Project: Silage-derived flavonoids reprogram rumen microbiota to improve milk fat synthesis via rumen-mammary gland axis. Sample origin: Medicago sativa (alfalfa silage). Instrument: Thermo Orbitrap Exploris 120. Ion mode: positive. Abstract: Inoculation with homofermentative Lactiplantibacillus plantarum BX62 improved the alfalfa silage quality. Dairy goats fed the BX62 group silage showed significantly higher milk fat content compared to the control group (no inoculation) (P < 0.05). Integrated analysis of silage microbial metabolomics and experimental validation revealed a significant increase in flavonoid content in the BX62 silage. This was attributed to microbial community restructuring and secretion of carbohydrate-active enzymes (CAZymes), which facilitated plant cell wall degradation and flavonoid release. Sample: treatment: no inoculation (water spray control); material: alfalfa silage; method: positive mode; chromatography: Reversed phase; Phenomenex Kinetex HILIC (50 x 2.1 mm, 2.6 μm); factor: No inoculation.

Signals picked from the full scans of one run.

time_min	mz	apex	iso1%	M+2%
0.43	320.1014	3.8e6	-	-
0.43	170.0577	3.7e6	-	-
0.43	255.1451	3.3e6	-	-
0.43	315.2280	3.2e6	-	-
0.43	451.1966	3.1e6	-	-
0.43	402.2451	3.0e6	-	-
0.43	285.0845	2.8e6	-	-
0.43	273.1921	2.8e6	-	-
0.43	495.2228	2.7e6	-	-
0.43	361.1644	2.6e6	-	-
0.43	160.0967	2.6e6	-	-
0.43	400.2298	2.4e6	-	-
0.43	170.0810	2.4e6	-	-
0.43	375.1978	2.3e6	-	-
0.43	244.1656	2.2e6	-	-
0.43	233.1130	2.1e6	-	-
0.43	136.0759	1.4e6	-	-
0.43	110.0713	1.3e6	-	-
0.43	236.1129	1.2e6	-	-
0.43	286.1248	1.2e6	-	-
0.43	416.2607	1.0e7	26	-
0.43	213.1232	7.5e6	-	-
0.43	109.0283	5.7e6	-	-
0.43	345.1869	4.8e6	-	-
0.43	113.0346	3.6e6	-	-
0.43	260.1969	3.2e6	-	-
0.43	241.1547	3.0e6	-	-
0.43	341.2182	2.9e6	-	-
0.43	176.0916	2.2e6	-	-
0.43	435.2187	2.2e6	-	-
0.43	319.1537	1.7e6	-	-
0.43	457.1270	1.6e6	-	-
0.43	208.0967	1.5e6	-	-
0.43	299.1002	1.4e6	-	-
0.43	139.0881	1.3e6	-	-
0.43	316.2335	1.3e6	-	-
0.44	137.0456	6.8e6	-	-
0.44	247.0125	6.7e6	-	-
0.44	182.0808	5.6e6	-	-
0.44	274.1299	5.3e6	-	-
0.44	270.1338	4.4e6	-	-
0.44	306.0595	4.2e6	-	-
0.44	482.1549	3.7e6	-	-
0.44	405.1547	3.7e6	-	-
0.44	268.1404	3.6e6	-	-
0.44	274.0598	2.9e6	-	-
0.44	389.1768	2.9e6	-	-
0.44	361.0536	2.5e6	-	-
0.44	124.0391	2.0e6	-	-
0.44	444.0582	2.0e6	-	-
0.44	303.0858	1.8e6	-	-
0.44	235.1188	1.6e6	-	-
0.44	434.1806	1.5e6	-	-
0.44	418.2039	1.5e6	-	-
0.44	263.1964	1.4e6	-	-
0.44	214.0475	1.4e6	-	-
0.44	306.0321	1.3e6	-	-
0.44	245.1132	1.3e6	-	-
0.45	406.1020	8.0e6	11	-
0.45	135.1207	7.0e6	-	-
0.45	203.1390	6.5e6	-	-
0.45	264.1441	6.4e6	-	-
0.45	227.0793	3.8e6	-	-
0.45	308.1350	3.4e6	-	-
0.45	166.0533	3.1e6	-	-
0.45	282.1912	2.8e6	-	-
0.45	91.0541	2.8e6	-	-
0.45	272.0442	2.7e6	-	-
0.45	312.9635	2.7e6	-	-
0.45	286.1763	2.4e6	-	-
0.45	441.1491	2.4e6	-	-
0.45	246.1449	2.1e6	-	-
0.45	87.0933	2.1e6	-	-
0.45	380.0966	2.1e6	-	-
0.45	248.1492	2.1e6	-	-
0.45	387.1615	2.1e6	-	-
0.45	89.1151	1.8e6	-	-
0.45	256.0665	1.6e6	-	-
0.45	362.1292	1.5e6	-	-
0.45	200.0317	1.4e6	-	-
0.45	166.0722	1.4e6	-	-
0.45	201.0158	1.2e6	-	-
0.45	246.0286	1.2e6	-	-
0.45	362.1663	1.2e6	-	-
0.45	284.1605	7.5e6	17	-
0.45	133.0606	7.1e6	-	-
0.45	289.1401	5.8e6	-	-
0.45	201.0243	5.4e6	-	-
0.45	364.1863	5.2e6	22	-
0.45	308.1005	4.8e6	-	-
0.45	300.1552	4.3e6	-	-
0.45	393.0343	3.8e6	-	-
0.45	390.1246	3.4e6	-	-
0.45	469.0866	3.1e6	-	-
0.45	148.0603	3.1e6	-	-
0.45	466.1770	3.0e6	-	-
0.45	217.0017	2.9e6	-	-
0.45	291.0566	2.9e6	-	-
0.45	272.1603	2.3e6	-	-
0.45	302.1003	2.3e6	-	-
0.45	258.0821	1.9e6	-	-
0.45	413.1918	1.9e6	-	-
0.45	277.0410	1.8e6	-	-
0.45	330.2024	1.8e6	-	-
0.45	428.0820	1.8e6	-	-
0.45	342.1411	1.7e6	-	-
0.45	344.1817	1.7e6	-	-
0.45	289.1758	1.5e6	-	-
0.45	322.1169	1.5e6	-	-
0.45	249.0455	1.5e6	-	-
0.45	310.0539	1.4e6	-	-
0.45	350.1836	1.4e6	-	-
0.45	267.1339	1.4e6	-	-
0.45	260.0440	1.2e6	-	-
0.45	147.0764	1.2e6	-	-
0.46	227.1025	1.0e7	11	-
0.46	281.1495	9.2e6	15	-
0.46	267.1105	7.8e6	-	-
0.46	335.0826	5.6e6	28	-
0.46	364.1633	4.9e6	-	-
0.46	351.0597	4.5e6	-	-
0.46	102.0549	4.5e6	-	-
0.46	233.1495	4.3e6	-	-
0.46	194.0326	3.8e6	-	-
0.46	201.0606	3.7e6	-	-
0.46	453.1091	2.1e6	-	-
0.46	284.0999	1.9e6	-	-
0.46	380.1222	1.7e6	-	-
0.46	349.0987	1.5e6	-	-
0.46	322.1503	1.4e6	-	-
0.46	338.1115	1.3e6	-	-
0.46	194.9455	8.6e6	-	-
0.46	182.0298	7.6e6	-	-
0.46	314.1710	7.3e6	-	-
0.46	342.1661	6.6e6	-	-
0.46	231.0713	6.0e6	14	15
0.46	120.0655	5.8e6	-	-
0.46	314.0636	4.0e6	-	-
0.46	325.0797	2.8e6	-	-
0.46	323.1274	2.5e6	-	-
0.46	93.0697	2.5e6	-	-
0.46	367.1976	2.0e6	-	-
0.46	200.0404	2.0e6	-	-
0.46	276.1080	1.6e6	-	-
0.46	196.9436	1.5e6	-	-
0.46	74.0600	1.3e6	-	-
0.46	184.0275	1.3e6	-	-
0.46	209.9566	1.3e6	-	-
0.46	249.0844	1.3e6	-	-
0.46	319.1060	1.2e6	-	-
0.47	164.0740	8.3e6	-	-
0.47	175.1440	1.8e6	-	-
0.47	380.1576	1.6e6	-	-
0.47	245.0507	1.5e6	-	-
0.47	178.9716	1.5e6	-	-
0.47	352.1271	1.4e6	-	-
0.47	269.1261	1.2e6	-	-
0.47	455.2502	1.2e6	-	-
0.47	291.0494	2.9e6	-	-
0.47	362.1113	1.9e6	-	-
0.47	343.2067	1.4e6	-	-
0.48	119.0394	1.6e6	-	-
0.48	121.0557	1.5e6	-	-
0.48	459.0902	1.4e6	-	-
0.48	216.1361	1.3e6	-	-
0.49	121.0706	4.2e6	-	-
0.49	98.0343	3.5e6	-	-
0.49	98.0524	2.4e6	-	-
0.49	138.0983	2.2e6	-	-
0.49	71.0291	2.0e6	-	-
0.49	226.1550	1.6e6	-	-
0.49	74.0322	5.0e6	-	-
0.49	82.0137	3.9e6	-	-
0.49	121.0603	3.0e6	-	-
0.49	137.0589	2.7e6	-	-
0.49	195.0613	2.4e6	-	-
0.49	154.0347	1.8e6	-	-
0.49	244.0404	1.3e6	-	-
0.49	229.0109	1.2e6	-	-
0.50	74.5305	6.6e6	-	-
0.50	115.0465	4.0e6	-	-
0.50	138.0939	3.1e6	-	-
0.50	126.5545	3.0e6	-	-
0.50	123.0403	2.9e6	-	-
0.50	83.0374	2.5e6	-	-
0.50	173.0657	2.2e6	-	-
0.50	118.5657	2.0e6	-	-
0.50	350.1485	1.4e6	-	-
0.51	158.0467	7.2e6	12	-
0.51	94.0449	4.7e6	-	-
0.51	83.5357	2.9e6	-	-
0.51	450.2456	2.7e6	-	-
0.51	190.1629	2.2e6	-	-
0.51	83.5169	1.9e6	-	-
0.51	70.5143	1.6e6	-	-
0.51	146.5388	1.5e6	-	-
0.51	91.0274	1.5e6	-	-
0.51	85.0178	1.3e6	-	-
0.51	165.0509	5.3e6	-	-
0.51	82.0222	5.1e6	-	-
0.51	466.2228	4.7e6	26	-
0.51	106.0412	4.6e6	-	-
0.51	158.0811	4.3e6	-	-
0.51	196.0370	4.2e6	-	-
0.51	241.9981	3.4e6	-	-
0.51	233.0786	2.9e6	-	-
0.51	336.0749	1.5e6	-	-
0.51	139.0177	1.4e6	-	-
0.51	108.0388	1.3e6	-	-
0.51	200.0917	1.3e6	-	-
0.52	500.2074	7.7e6	25	-
0.52	335.1279	7.2e6	18	-
0.52	189.0070	5.3e6	-	-
0.52	453.1548	4.5e6	24	-
0.52	484.2299	3.8e6	43	-
0.52	170.0124	3.5e6	-	-
0.52	437.1774	3.1e6	37	-
0.52	166.0732	2.5e6	-	-
0.52	211.0390	2.0e6	-	-
0.52	485.1803	1.5e6	-	-
0.52	189.1347	1.5e6	-	-
0.52	86.5176	1.4e6	-	-
0.52	79.0178	7.0e6	-	-
0.52	97.9912	6.7e6	-	-
0.52	123.0335	3.9e6	-	-
0.52	102.0337	3.7e6	-	-
0.52	181.0284	2.3e6	-	-
0.52	354.0863	1.9e6	-	-
0.52	519.2169	1.6e6	-	-
0.52	200.0594	1.6e6	-	-
0.52	167.0520	1.4e6	-	-
0.53	294.0651	9.9e6	14	-
0.53	534.1916	7.5e6	28	-
0.53	306.0826	3.8e6	27	24
0.53	91.0359	1.9e6	-	-
0.53	245.0598	1.4e6	-	-
0.53	516.1399	1.3e6	-	-
0.53	484.1764	1.3e6	-	-
0.53	188.0230	1.2e6	-	-
0.54	487.1394	5.8e6	26	-
0.54	108.5125	2.6e6	-	-
0.54	519.1651	1.7e6	-	-
0.54	217.0384	1.6e6	-	-
0.54	156.9806	4.1e6	-	-
0.54	111.0153	3.5e6	-	-
0.54	307.0337	3.0e6	-	-
0.54	471.1619	3.0e6	31	-
0.54	132.0963	2.0e6	-	-
0.54	174.9913	1.7e6	-	-
0.55	198.0074	9.8e6	6	-
0.55	98.9752	6.7e6	-	-
0.55	120.0207	4.4e6	-	-
0.55	247.0490	4.3e6	-	-
0.55	88.1120	2.5e6	-	-
0.55	179.1102	1.7e6	-	-
0.55	279.1340	8.0e6	-	-
0.55	189.0434	5.3e6	-	-
0.55	99.5072	3.3e6	-	-
0.55	135.0839	3.1e6	-	-
0.55	200.0231	2.3e6	-	-
0.56	94.5332	2.1e6	-	-
0.56	90.0281	1.3e6	-	-
0.57	85.5279	2.1e6	-	-
0.57	192.0880	2.1e6	-	-
0.57	76.0393	1.5e6	-	-
0.58	158.9966	1.7e6	-	-
0.58	457.1719	1.6e6	-	-
0.58	89.5066	4.2e6	-	-
0.58	213.9797	2.2e6	-	-
0.58	130.0500	1.4e6	-	-
0.58	90.5069	1.3e6	-	-
0.59	134.0447	5.5e6	-	-
0.60	127.0502	5.0e6	-	-
0.61	167.0838	5.9e6	-	-
0.61	289.1396	5.8e6	13	-
0.61	413.1559	1.8e6	-	-
0.61	451.6513	1.5e6	-	-
0.62	342.1660	8.3e6	19	-
0.62	281.1496	8.2e6	15	-
0.62	550.1636	7.9e6	30	20
0.62	221.0922	7.9e6	10	-
0.62	300.1553	7.4e6	18	-
0.62	441.2345	6.6e6	-	-
0.62	203.0815	6.1e6	-	-
0.62	583.2444	6.0e6	24	-
0.62	342.1406	6.0e6	-	-
0.62	227.1026	5.7e6	-	-
0.62	267.1106	5.6e6	-	-
0.62	265.0583	5.3e6	-	-
0.62	429.2709	5.1e6	-	-
0.62	443.2867	4.1e6	-	-
0.62	268.1042	4.1e6	-	-
0.62	238.1110	4.0e6	-	-
0.62	357.2134	4.0e6	17	-
0.62	79.0541	3.9e6	-	-
0.62	307.1686	3.7e6	-	-
0.62	280.0266	3.3e6	-	-
0.62	699.2712	3.3e6	-	-
0.62	567.2667	3.3e6	-	-
0.62	210.0987	2.9e6	-	-
0.62	685.2813	2.8e6	45	-
0.62	385.0845	2.8e6	-	-
0.62	272.1604	2.6e6	-	-
0.62	443.6628	2.5e6	45	-
0.62	330.2025	2.5e6	-	-
0.62	314.1236	2.5e6	-	-
0.62	308.1007	2.5e6	-	-
0.62	683.2926	2.5e6	-	-
0.62	364.1635	2.4e6	-	-
0.62	455.2505	2.3e6	-	-
0.62	441.1869	2.3e6	-	-
0.62	216.1361	2.2e6	-	-
0.62	418.1648	2.0e6	-	-
0.62	202.1439	1.9e6	-	-
0.62	209.0922	1.8e6	-	-
0.62	344.1820	1.7e6	-	-
0.62	228.0667	1.7e6	-	-
0.62	295.1290	1.7e6	-	-
0.62	281.1138	1.6e6	-	-
0.62	358.1972	1.6e6	-	-
0.62	276.0661	1.6e6	-	-
0.62	234.0985	1.5e6	-	-
0.62	381.2135	1.5e6	-	-
0.62	290.1706	1.5e6	-	-
0.62	423.1442	1.5e6	-	-
0.62	380.0969	1.5e6	-	-
0.62	198.0761	1.4e6	-	-
0.62	316.1867	1.4e6	-	-
0.62	352.1268	1.3e6	-	-
0.62	118.0651	1.3e6	-	-
0.62	230.1517	1.3e6	-	-
0.62	332.2178	1.3e6	-	-
0.62	327.1662	1.3e6	-	-
0.62	206.0845	9.0e6	-	-
0.62	167.0840	7.9e6	-	-
0.62	248.0767	5.4e6	-	-
0.62	95.0490	5.2e6	-	-
0.62	317.1345	5.1e6	-	-
0.62	107.0490	5.1e6	-	-
0.62	258.0737	5.1e6	-	-
0.62	328.1391	4.9e6	-	-
0.62	254.1389	4.7e6	-	-
0.62	240.1090	4.6e6	-	-
0.62	316.2118	4.5e6	-	-
0.62	217.1544	4.4e6	-	-
0.62	360.2021	4.3e6	21	-
0.62	70.0651	3.8e6	-	-
0.62	249.0852	3.7e6	-	-
0.62	367.1977	3.7e6	-	-
0.62	288.1917	3.2e6	-	-
0.62	187.1442	3.0e6	-	-
0.62	77.0387	2.9e6	-	-
0.62	323.1605	2.9e6	-	-
0.62	348.1910	2.8e6	-	-
0.62	376.1867	2.6e6	33	-
0.62	246.1813	2.5e6	-	-
0.62	287.1238	2.5e6	-	-
0.62	282.1337	2.5e6	-	-
0.62	489.2343	2.4e6	-	-
0.62	244.0401	2.2e6	-	-
0.62	300.1917	2.1e6	-	-
0.62	353.1342	2.1e6	-	-
0.62	216.0865	2.0e6	-	-
0.62	322.1499	2.0e6	-	-
0.62	233.0786	1.9e6	-	-
0.62	185.0598	1.8e6	-	-
0.62	303.1660	1.8e6	-	-
0.62	346.1973	1.8e6	-	-
0.62	208.1329	1.7e6	-	-
0.62	246.0560	1.7e6	-	-
0.62	243.1340	1.7e6	-	-
0.62	202.1073	1.6e6	-	-
0.62	275.0433	1.5e6	-	-
0.62	121.0781	1.5e6	-	-
0.62	459.0904	1.5e6	-	-
0.62	254.0424	1.5e6	-	-
0.62	325.0796	1.4e6	-	-
0.62	347.1810	1.4e6	-	-
0.62	292.1281	1.4e6	-	-
0.62	259.1287	1.3e6	-	-
0.62	272.1858	1.3e6	-	-
0.62	357.2499	1.3e6	-	-
0.62	336.1544	1.3e6	-	-
0.62	193.0968	1.2e6	-	-
0.62	259.0689	1.2e6	-	-
0.62	184.0605	1.2e6	-	-
0.63	286.1763	4.6e6	-	-
0.63	287.1750	2.2e6	-	-
0.63	219.0762	2.0e6	-	-
0.63	217.1044	1.8e6	-	-
0.63	260.1606	1.7e6	-	-
0.63	302.2073	1.6e6	-	-
0.63	276.0503	1.5e6	-	-
0.63	398.1419	1.5e6	-	-
0.63	195.1225	1.3e6	-	-
0.63	180.0879	3.9e6	-	-
0.63	210.1126	2.1e6	-	-
0.63	210.0503	1.8e6	-	-
0.63	123.0938	1.8e6	-	-
0.63	318.1659	1.6e6	-	-
